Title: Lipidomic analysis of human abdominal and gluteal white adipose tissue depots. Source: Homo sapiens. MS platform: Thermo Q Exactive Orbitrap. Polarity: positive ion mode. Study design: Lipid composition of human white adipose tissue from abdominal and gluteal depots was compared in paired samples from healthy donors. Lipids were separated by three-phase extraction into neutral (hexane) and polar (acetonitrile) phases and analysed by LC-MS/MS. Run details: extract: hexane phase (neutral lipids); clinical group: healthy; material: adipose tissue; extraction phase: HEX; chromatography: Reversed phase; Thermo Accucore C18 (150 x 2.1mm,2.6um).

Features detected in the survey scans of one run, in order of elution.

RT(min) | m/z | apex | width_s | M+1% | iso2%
14.24 | 670.562 | 9.7e4 | 46 | - | -
14.28 | 351.100 | 2.5e5 | 80 | - | -
14.28 | 300.896 | 2.4e5 | 705 | - | -
14.28 | 920.757 | 1.2e5 | 46 | - | -
14.28 | 659.483 | 1.1e5 | 75 | - | -
14.28 | 296.231 | 1.0e5 | 97 | - | -
14.28 | 304.155 | 9.2e4 | 64 | - | -
14.28 | 301.901 | 9.2e4 | 62 | - | -
14.28 | 929.766 | 9.1e4 | 35 | - | -
14.28 | 377.327 | 9.1e4 | 56 | - | -
14.28 | 291.196 | 8.8e4 | 46 | - | -
14.33 | 620.599 | 4.1e5 | 11 | - | -
14.33 | 627.541 | 8.9e4 | 24 | - | -
14.37 | 782.629 | 1.9e5 | 24 | 57 | -
14.37 | 808.646 | 1.5e5 | 11 | - | -
14.37 | 641.839 | 1.2e5 | 145 | - | -
14.37 | 859.723 | 1.1e5 | 30 | - | -
14.37 | 490.870 | 9.4e4 | 38 | - | -
14.37 | 414.184 | 7.7e4 | 16 | - | -
14.42 | 782.584 | 9.3e5 | 13 | 46 | -
14.42 | 765.557 | 6.3e5 | 11 | - | -
14.42 | 787.539 | 5.4e5 | 11 | 43 | -
14.42 | 260.993 | 3.1e5 | 11 | - | -
14.42 | 415.273 | 1.7e5 | 123 | - | -
14.42 | 570.438 | 9.6e4 | 24 | - | -
14.42 | 385.211 | 9.3e4 | 54 | - | -
14.42 | 342.869 | 8.3e4 | 24 | - | -
14.42 | 558.859 | 7.4e4 | 24 | - | -
14.47 | 756.615 | 7.2e5 | 11 | 49 | -
14.47 | 761.571 | 5.1e5 | 14 | - | -
14.55 | 425.216 | 2.1e5 | 188 | - | -
14.55 | 469.330 | 1.4e5 | 123 | - | -
14.55 | 349.061 | 9.7e4 | 29 | - | -
14.55 | 439.873 | 7.8e4 | 19 | - | -
14.60 | 694.599 | 8.1e5 | 40 | 48 | -
14.60 | 699.555 | 5.8e5 | 24 | 45 | -
14.60 | 393.299 | 5.1e5 | 131 | 30 | -
14.60 | 441.298 | 3.4e5 | 131 | - | -
14.60 | 715.529 | 1.5e5 | 19 | - | -
14.60 | 559.518 | 1.2e5 | 64 | - | -
14.60 | 324.217 | 1.2e5 | 70 | - | -
14.65 | 301.141 | 8.8e5 | 134 | - | -
14.65 | 671.561 | 3.9e5 | 16 | - | -
14.65 | 720.615 | 3.0e5 | 35 | 49 | -
14.65 | 592.604 | 2.7e5 | 11 | - | -
14.65 | 725.571 | 1.9e5 | 32 | 51 | -
14.65 | 272.945 | 1.1e5 | 244 | - | -
14.65 | 838.664 | 1.0e5 | 32 | - | -
14.65 | 550.418 | 7.0e4 | 19 | - | -
14.69 | 668.584 | 1.3e6 | 16 | 48 | -
14.69 | 673.540 | 8.7e5 | 16 | 47 | -
14.69 | 335.126 | 6.7e5 | 139 | - | -
14.69 | 1070.331 | 6.3e5 | 11 | 101 | 92
14.69 | 666.605 | 4.7e5 | 13 | 48 | -
14.69 | 299.111 | 2.3e5 | 153 | - | -
14.69 | 689.515 | 1.5e5 | 11 | - | -
14.69 | 644.496 | 9.0e4 | 21 | - | -
14.73 | 910.754 | 1.3e5 | 54 | - | -
14.78 | 820.705 | 1.2e5 | 24 | - | -
14.78 | 488.360 | 1.1e5 | 54 | - | -
14.78 | 442.302 | 1.1e5 | 56 | - | -
14.78 | 446.889 | 8.8e4 | 32 | - | -
14.82 | 508.546 | 2.7e5 | 11 | - | -
14.82 | 889.692 | 1.4e5 | 62 | 66 | -
14.82 | 916.709 | 1.2e5 | 48 | - | -
14.82 | 799.643 | 9.6e4 | 11 | - | -
14.87 | 677.513 | 6.6e5 | 21 | 41 | -
14.87 | 784.644 | 4.6e5 | 21 | - | -
14.87 | 884.737 | 1.5e5 | 64 | - | -
14.87 | 863.676 | 1.5e5 | 67 | - | -
14.87 | 354.895 | 1.3e5 | 313 | - | -
14.87 | 852.796 | 8.3e4 | 29 | - | -
14.91 | 638.657 | 6.8e5 | 13 | 47 | -
14.91 | 789.601 | 3.7e5 | 21 | 45 | -
14.91 | 786.660 | 1.5e5 | 16 | - | -
14.91 | 783.691 | 8.8e4 | 16 | - | -
14.96 | 744.615 | 1.5e6 | 19 | 53 | 22
14.96 | 839.674 | 1.4e6 | 40 | 57 | -
14.96 | 654.617 | 1.2e6 | 13 | 46 | -
14.96 | 758.630 | 8.5e5 | 16 | 47 | -
14.96 | 749.570 | 8.0e5 | 19 | 44 | 15
14.96 | 763.586 | 5.2e5 | 32 | 53 | -
14.96 | 765.545 | 3.1e5 | 19 | 44 | -
14.96 | 779.559 | 1.4e5 | 24 | - | -
14.96 | 773.650 | 1.4e5 | 11 | - | -
14.96 | 261.112 | 9.0e4 | 43 | - | -
15.00 | 834.719 | 1.4e6 | 43 | 56 | -
15.00 | 634.614 | 2.3e5 | 11 | - | -
15.00 | 922.773 | 1.4e5 | 24 | - | -
15.00 | 781.557 | 1.2e5 | 11 | - | -
15.00 | 827.714 | 1.1e5 | 11 | - | -
15.05 | 808.703 | 8.5e5 | 24 | 53 | -
15.05 | 718.599 | 8.4e5 | 13 | 44 | -
15.05 | 813.658 | 7.9e5 | 19 | 54 | -
15.09 | 619.528 | 6.7e5 | 13 | 44 | -
15.09 | 801.600 | 2.6e5 | 13 | - | -
15.09 | 855.647 | 2.2e5 | 35 | 52 | -
15.09 | 911.723 | 1.9e5 | 27 | - | -
15.09 | 817.574 | 1.5e5 | 32 | - | -
15.09 | 952.761 | 1.2e5 | 29 | - | -
15.09 | 507.139 | 1.1e5 | 102 | - | -
15.13 | 770.630 | 1.3e6 | 13 | 54 | 25
15.13 | 865.690 | 1.3e6 | 62 | 63 | -
15.13 | 775.585 | 6.2e5 | 13 | 55 | -
15.13 | 934.292 | 3.9e5 | 11 | 92 | -
15.13 | 614.573 | 3.5e5 | 16 | - | -
15.13 | 791.560 | 2.8e5 | 13 | - | -
15.13 | 797.648 | 2.4e5 | 13 | - | -
15.13 | 881.663 | 2.1e5 | 29 | - | -
15.13 | 798.659 | 2.0e5 | 48 | - | -
15.13 | 915.707 | 1.6e5 | 48 | - | -
15.13 | 298.347 | 1.3e5 | 313 | - | -
15.13 | 549.488 | 1.3e5 | 16 | - | -
15.13 | 437.363 | 1.2e5 | 19 | - | -
15.13 | 879.820 | 1.2e5 | 303 | - | -
15.18 | 860.735 | 1.4e6 | 51 | 58 | -
15.18 | 259.133 | 1.5e5 | 134 | - | -
15.18 | 336.311 | 1.3e5 | 313 | - | -
15.18 | 615.958 | 1.2e5 | 13 | - | -
15.22 | 878.745 | 7.6e5 | 27 | 66 | -
15.22 | 648.630 | 4.7e5 | 13 | - | -
15.22 | 909.719 | 3.8e5 | 35 | 51 | -
15.22 | 883.705 | 3.4e5 | 24 | 60 | -
15.22 | 844.707 | 1.6e5 | 13 | - | -
15.22 | 288.254 | 1.2e5 | 19 | - | -
15.22 | 505.391 | 1.1e5 | 35 | - | -
15.22 | 521.457 | 1.1e5 | 24 | - | -
15.22 | 702.538 | 1.1e5 | 53 | - | -
15.22 | 285.206 | 1.0e5 | 80 | - | -
15.27 | 904.761 | 9.2e5 | 37 | 61 | -
15.27 | 930.776 | 8.2e5 | 24 | 64 | -
15.27 | 781.577 | 8.1e5 | 27 | - | -
15.27 | 935.734 | 4.0e5 | 21 | 56 | -
15.27 | 823.664 | 2.5e5 | 16 | - | -
15.27 | 812.730 | 1.4e5 | 13 | - | -
15.27 | 411.348 | 1.4e5 | 27 | - | -
15.27 | 269.248 | 1.0e5 | 46 | - | -
15.31 | 852.729 | 3.9e5 | 29 | 72 | -
15.31 | 815.672 | 3.3e5 | 48 | 56 | -
15.31 | 432.281 | 9.5e4 | 29 | - | -
15.36 | 409.332 | 7.3e5 | 13 | - | -
15.36 | 682.661 | 4.4e5 | 11 | - | -
15.36 | 778.656 | 2.4e5 | 48 | 62 | -
15.36 | 573.851 | 1.6e5 | 319 | - | -
15.36 | 804.672 | 1.5e5 | 56 | - | -
15.36 | 527.404 | 1.1e5 | 27 | - | -
15.36 | 420.319 | 1.1e5 | 46 | - | -
15.36 | 550.418 | 1.0e5 | 11 | - | -
15.40 | 912.767 | 8.3e5 | 59 | - | -
15.40 | 383.316 | 5.1e5 | 19 | - | -
15.40 | 577.521 | 4.6e5 | 16 | 48 | -
15.40 | 822.661 | 4.3e5 | 21 | - | -
15.40 | 794.687 | 2.8e5 | 21 | 61 | -
15.40 | 754.654 | 2.6e5 | 27 | - | -
15.40 | 537.572 | 2.0e5 | 11 | - | -
15.40 | 928.761 | 2.0e5 | 56 | 64 | -
15.40 | 799.640 | 1.8e5 | 13 | - | -
15.40 | 637.971 | 1.2e5 | 24 | - | -
15.40 | 933.794 | 1.2e5 | 37 | - | -
15.40 | 358.151 | 1.1e5 | 313 | - | -
15.44 | 807.591 | 7.1e5 | 19 | 56 | -
15.44 | 827.617 | 2.1e5 | 16 | - | -
15.44 | 831.590 | 1.8e5 | 11 | - | -
15.44 | 849.739 | 1.4e5 | 38 | - | -
15.44 | 313.366 | 1.1e5 | 313 | - | -
15.44 | 824.670 | 1.1e5 | 19 | - | -
15.49 | 717.544 | 2.3e5 | 35 | - | -
15.49 | 583.880 | 2.0e5 | 353 | - | -
15.49 | 768.671 | 2.0e5 | 19 | - | -
15.49 | 815.698 | 1.7e5 | 13 | - | -
15.49 | 773.623 | 1.4e5 | 11 | - | -
15.49 | 411.120 | 1.0e5 | 121 | - | -
15.54 | 886.751 | 1.3e6 | 75 | 61 | -
15.54 | 891.706 | 1.2e6 | 72 | 59 | -
15.54 | 670.599 | 1.1e6 | 30 | 46 | -
15.54 | 836.678 | 7.6e5 | 24 | 55 | -
15.54 | 702.573 | 5.5e5 | 43 | 25 | -
15.54 | 1146.349 | 5.1e5 | 8 | - | -
15.54 | 796.646 | 5.1e5 | 14 | - | -
15.54 | 515.893 | 2.5e5 | 511 | - | -
15.54 | 907.678 | 1.8e5 | 51 | - | -
15.54 | 857.607 | 1.6e5 | 14 | - | -
15.54 | 273.262 | 1.1e5 | 32 | - | -
15.54 | 701.256 | 1.1e5 | 19 | - | -
15.58 | 784.646 | 1.7e6 | 19 | 56 | -
15.58 | 789.601 | 1.3e6 | 19 | 49 | -
15.58 | 677.513 | 7.7e5 | 14 | - | -
15.58 | 782.582 | 6.4e5 | 16 | 38 | -
15.58 | 675.555 | 6.2e5 | 27 | 46 | -
15.58 | 420.886 | 4.7e5 | 394 | - | -
15.58 | 805.576 | 3.7e5 | 14 | 56 | -
15.58 | 787.539 | 3.4e5 | 11 | - | -
15.58 | 281.174 | 1.0e5 | 32 | - | -
15.63 | 648.631 | 7.5e5 | 13 | 46 | -
15.63 | 853.690 | 1.9e5 | 61 | 66 | -
15.63 | 941.723 | 1.5e5 | 11 | - | -
15.63 | 651.868 | 1.4e5 | 313 | - | -
15.63 | 827.675 | 1.2e5 | 32 | - | -
15.63 | 659.483 | 1.1e5 | 27 | - | -
15.67 | 846.662 | 9.3e5 | 13 | 56 | -
15.67 | 841.633 | 5.0e5 | 24 | 57 | -
15.67 | 622.615 | 4.7e5 | 13 | - | -
15.67 | 851.618 | 4.3e5 | 11 | 65 | -
15.67 | 644.597 | 3.7e5 | 11 | - | -
15.67 | 269.227 | 2.5e5 | 14 | - | -
15.67 | 442.302 | 1.2e5 | 24 | - | -
15.67 | 476.330 | 1.0e5 | 24 | - | -
15.72 | 336.129 | 1.5e5 | 121 | - | -
15.72 | 490.870 | 1.1e5 | 51 | - | -
15.72 | 569.434 | 1.1e5 | 19 | - | -
15.72 | 422.327 | 1.0e5 | 19 | - | -
15.76 | 727.586 | 1.4e6 | 30 | 47 | 12
15.76 | 743.560 | 2.7e5 | 30 | 62 | -
15.76 | 302.145 | 1.7e5 | 126 | - | -
15.76 | 394.302 | 1.3e5 | 35 | - | -
15.76 | 718.548 | 1.2e5 | 24 | - | -
15.76 | 766.654 | 1.1e5 | 30 | - | -
15.76 | 256.962 | 1.1e5 | 145 | - | -
15.80 | 815.618 | 1.3e6 | 13 | 53 | -
15.80 | 701.570 | 1.2e6 | 43 | - | -
15.80 | 536.439 | 8.0e5 | 21 | 47 | -
15.80 | 831.592 | 3.5e5 | 11 | - | -
15.80 | 488.874 | 3.0e5 | 386 | - | -
15.80 | 862.694 | 2.6e5 | 24 | 60 | -
15.80 | 867.649 | 1.7e5 | 16 | - | -
15.80 | 692.836 | 1.3e5 | 270 | - | -
15.80 | 488.359 | 1.1e5 | 19 | - | -
15.85 | 362.927 | 7.8e5 | 394 | - | -
15.85 | 447.905 | 3.9e5 | 391 | - | -
15.85 | 379.917 | 3.1e5 | 564 | - | -
15.85 | 888.712 | 1.8e5 | 16 | - | -
15.85 | 674.412 | 1.2e5 | 30 | - | -
15.85 | 478.845 | 1.2e5 | 145 | - | -
15.85 | 370.129 | 1.1e5 | 316 | - | -
15.85 | 738.625 | 1.1e5 | 21 | - | -
15.85 | 412.854 | 1.0e5 | 40 | - | -
15.89 | 779.616 | 4.0e5 | 43 | 55 | -
15.89 | 886.705 | 1.6e5 | 19 | - | -
15.98 | 753.602 | 7.8e5 | 37 | 45 | -
15.98 | 642.617 | 6.9e5 | 13 | - | -
15.98 | 815.673 | 6.2e5 | 27 | 58 | -
15.98 | 331.003 | 2.5e5 | 394 | - | -
15.98 | 769.577 | 1.5e5 | 24 | - | -
16.03 | 843.704 | 1.8e6 | 27 | 59 | -
16.03 | 748.646 | 1.2e6 | 43 | 52 | -
16.03 | 810.719 | 8.5e5 | 40 | 48 | -
16.03 | 917.722 | 7.3e5 | 59 | 72 | -
16.03 | 913.772 | 5.4e5 | 59 | - | -
16.03 | 943.738 | 3.2e5 | 43 | 79 | -
16.03 | 822.720 | 2.1e5 | 54 | - | -
16.07 | 812.732 | 6.8e5 | 13 | 50 | -
16.07 | 1009.311 | 5.2e5 | 8 | - | -
16.07 | 493.426 | 4.8e5 | 13 | - | -
16.07 | 911.707 | 4.6e5 | 11 | 53 | -
16.07 | 848.677 | 4.4e5 | 11 | - | -
16.07 | 721.611 | 4.2e5 | 11 | - | -
16.07 | 817.688 | 3.9e5 | 13 | - | -
16.07 | 874.749 | 3.9e5 | 24 | 59 | -
16.07 | 939.787 | 2.2e5 | 46 | - | -
16.07 | 820.739 | 1.7e5 | 207 | - | -
16.12 | 521.457 | 3.4e5 | 27 | - | -
16.12 | 251.201 | 2.7e5 | 872 | - | -
16.12 | 879.707 | 2.6e5 | 11 | - | -
16.12 | 928.760 | 2.3e5 | 13 | - | -
16.12 | 829.728 | 2.2e5 | 29 | - | -
16.16 | 705.544 | 1.4e6 | 21 | 42 | 17
16.16 | 854.744 | 5.6e5 | 21 | - | -
16.16 | 465.394 | 4.6e5 | 21 | - | -
16.16 | 467.410 | 4.6e5 | 11 | - | -
16.16 | 710.579 | 2.9e5 | 32 | - | -
16.16 | 573.489 | 2.0e5 | 40 | - | -
16.16 | 773.546 | 1.9e5 | 40 | - | -
16.16 | 980.793 | 1.6e5 | 27 | - | -
16.16 | 273.185 | 1.4e5 | 276 | - | -
16.16 | 344.228 | 1.4e5 | 335 | - | -
16.16 | 312.327 | 1.3e5 | 332 | - | -
16.20 | 932.791 | 1.8e6 | 24 | 59 | -
16.20 | 713.641 | 1.8e6 | 32 | 19 | -
16.20 | 817.633 | 1.5e6 | 43 | 58 | -
16.20 | 883.679 | 9.7e5 | 21 | 62 | -
16.20 | 855.746 | 6.9e5 | 21 | - | -
16.20 | 937.751 | 6.7e5 | 21 | 57 | 25
16.20 | 439.379 | 5.5e5 | 24 | 35 | -
16.20 | 833.607 | 4.0e5 | 43 | 70 | -
16.20 | 848.735 | 2.9e5 | 78 | - | -
16.20 | 954.777 | 2.9e5 | 40 | 56 | -
16.20 | 519.441 | 2.9e5 | 11 | - | -
16.20 | 809.706 | 2.0e5 | 30 | - | -
16.20 | 729.521 | 1.7e5 | 97 | - | -
16.25 | 935.710 | 7.1e5 | 13 | 56 | -
16.25 | 835.605 | 4.6e5 | 16 | 39 | -
16.25 | 762.734 | 4.0e5 | 35 | - | -
16.25 | 547.473 | 2.9e5 | 32 | - | -
16.25 | 754.654 | 2.3e5 | 38 | - | -
16.25 | 529.462 | 2.2e5 | 11 | - | -
16.30 | 911.735 | 1.4e6 | 22 | 57 | 20
16.30 | 793.576 | 7.1e5 | 16 | 53 | -
16.30 | 636.629 | 3.4e5 | 11 | - | -
16.30 | 857.664 | 3.4e5 | 75 | 71 | -
16.30 | 762.604 | 2.5e5 | 27 | - | -
16.30 | 826.580 | 2.0e5 | 19 | - | -
16.30 | 763.592 | 2.0e5 | 13 | - | -
16.30 | 793.706 | 1.7e5 | 27 | - | -
16.34 | 829.632 | 9.2e5 | 14 | 79 | -
16.34 | 491.411 | 3.6e5 | 27 | - | -
16.34 | 845.606 | 2.9e5 | 11 | - | -
16.34 | 927.705 | 2.7e5 | 16 | - | -
16.34 | 885.720 | 2.3e5 | 35 | - | -
16.34 | 961.748 | 1.6e5 | 19 | - | -
16.39 | 751.585 | 1.8e6 | 11 | 44 | -
16.39 | 909.695 | 1.1e6 | 32 | 70 | -
16.39 | 880.760 | 1.1e6 | 38 | 80 | -
16.39 | 767.559 | 6.6e5 | 11 | - | -
16.39 | 411.347 | 5.8e5 | 16 | - | -
16.39 | 736.591 | 4.4e5 | 24 | - | -
16.39 | 808.702 | 4.1e5 | 35 | - | -
16.39 | 800.564 | 2.0e5 | 27 | - | -
16.39 | 830.690 | 1.8e5 | 73 | - | -
16.43 | 819.591 | 1.1e6 | 14 | 62 | -
16.43 | 806.687 | 8.0e5 | 40 | 53 | -
16.43 | 437.363 | 6.4e5 | 24 | - | -
16.43 | 780.671 | 6.4e5 | 38 | 58 | -
16.43 | 549.488 | 4.4e5 | 30 | 50 | -
16.43 | 463.379 | 4.0e5 | 16 | - | -
16.43 | 576.507 | 2.0e5 | 16 | - | -
16.43 | 453.326 | 1.7e5 | 474 | - | -
16.48 | 840.758 | 4.9e5 | 43 | - | -
16.48 | 845.713 | 3.2e5 | 43 | - | -
16.48 | 283.264 | 2.7e5 | 457 | - | -
16.48 | 624.848 | 2.1e5 | 218 | - | -
16.48 | 637.468 | 1.6e5 | 19 | - | -
16.52 | 956.792 | 5.0e5 | 32 | 61 | 32
16.52 | 857.715 | 2.6e5 | 65 | - | -
16.57 | 523.473 | 3.3e5 | 35 | - | -
16.57 | 824.733 | 2.2e5 | 57 | - | -
16.61 | 656.632 | 7.1e5 | 13 | - | -
16.61 | 859.623 | 5.8e5 | 22 | 69 | -
16.61 | 763.737 | 2.4e5 | 30 | - | -
16.61 | 838.628 | 1.7e5 | 13 | - | -
16.61 | 255.232 | 1.6e5 | 24 | - | -
16.66 | 843.728 | 1.3e6 | 13 | - | -
16.66 | 832.703 | 7.4e5 | 27 | 53 | -
16.66 | 930.816 | 4.0e5 | 16 | 76 | -
16.66 | 941.743 | 3.0e5 | 30 | - | -
16.66 | 837.661 | 2.1e5 | 16 | - | -
16.70 | 876.766 | 1.2e6 | 62 | 57 | -
16.70 | 895.680 | 1.2e6 | 19 | 63 | -
16.70 | 833.607 | 1.0e6 | 14 | 66 | -
16.70 | 885.638 | 7.7e5 | 16 | 58 | 44
16.70 | 855.704 | 5.6e5 | 40 | 68 | -
16.70 | 907.737 | 5.4e5 | 27 | 60 | -
16.70 | 498.902 | 5.1e5 | 391 | - | -
16.70 | 540.470 | 3.2e5 | 24 | - | -
16.70 | 911.653 | 3.1e5 | 32 | - | -
16.70 | 313.237 | 1.8e5 | 54 | - | -
16.70 | 966.811 | 1.7e5 | 13 | - | -
16.74 | 881.721 | 8.2e5 | 35 | - | -
16.74 | 902.781 | 8.2e5 | 32 | 62 | -
16.74 | 352.898 | 3.7e5 | 392 | - | -
16.74 | 425.135 | 2.3e5 | 394 | - | -
16.74 | 299.110 | 2.2e5 | 30 | - | -
16.74 | 637.307 | 1.4e5 | 14 | - | -
16.79 | 745.575 | 7.5e5 | 22 | 52 | -
16.79 | 521.382 | 1.7e5 | 24 | - | -
16.79 | 251.001 | 1.4e5 | 292 | - | -
16.84 | 703.586 | 1.7e6 | 19 | 46 | -
16.84 | 797.608 | 6.1e5 | 27 | 56 | -
16.84 | 566.890 | 3.7e5 | 359 | - | -
16.84 | 719.559 | 3.0e5 | 19 | - | -
16.84 | 437.346 | 2.0e5 | 32 | - | -
16.84 | 583.880 | 1.6e5 | 46 | - | -
16.88 | 536.439 | 1.3e6 | 16 | 46 | -
16.88 | 430.915 | 8.8e5 | 391 | - | -
16.88 | 786.661 | 8.0e5 | 14 | - | -
16.88 | 771.591 | 7.5e5 | 30 | 58 | -
16.88 | 327.009 | 7.4e5 | 394 | - | -
16.88 | 650.646 | 6.9e5 | 14 | - | -
16.88 | 270.978 | 2.1e5 | 325 | - | -
16.88 | 832.653 | 2.0e5 | 16 | - | -
16.88 | 314.147 | 1.9e5 | 381 | - | -
16.92 | 732.617 | 6.0e5 | 14 | - | -
16.92 | 1082.329 | 5.9e5 | 11 | 89 | 94
16.92 | 737.575 | 3.8e5 | 11 | - | -
16.92 | 451.231 | 3.5e5 | 204 | - | -
16.92 | 294.939 | 3.2e5 | 357 | - | -
16.92 | 556.861 | 2.6e5 | 378 | - | -
16.92 | 537.396 | 1.6e5 | 24 | - | -
16.92 | 300.896 | 1.5e5 | 21 | - | -
16.97 | 940.797 | 5.5e5 | 96 | 60 | -
16.97 | 945.753 | 4.8e5 | 57 | - | -
16.97 | 622.651 | 2.9e5 | 11 | - | -
16.97 | 937.668 | 2.8e5 | 24 | - | -
16.97 | 830.687 | 2.0e5 | 24 | - | -
16.97 | 971.712 | 2.0e5 | 22 | - | -
16.97 | 824.626 | 1.8e5 | 16 | - | -
16.97 | 369.888 | 1.8e5 | 21 | - | -
16.97 | 593.443 | 1.5e5 | 30 | - | -
16.97 | 259.133 | 1.5e5 | 40 | - | -
16.97 | 505.865 | 1.4e5 | 16 | - | -
17.01 | 921.696 | 9.7e5 | 30 | 68 | -
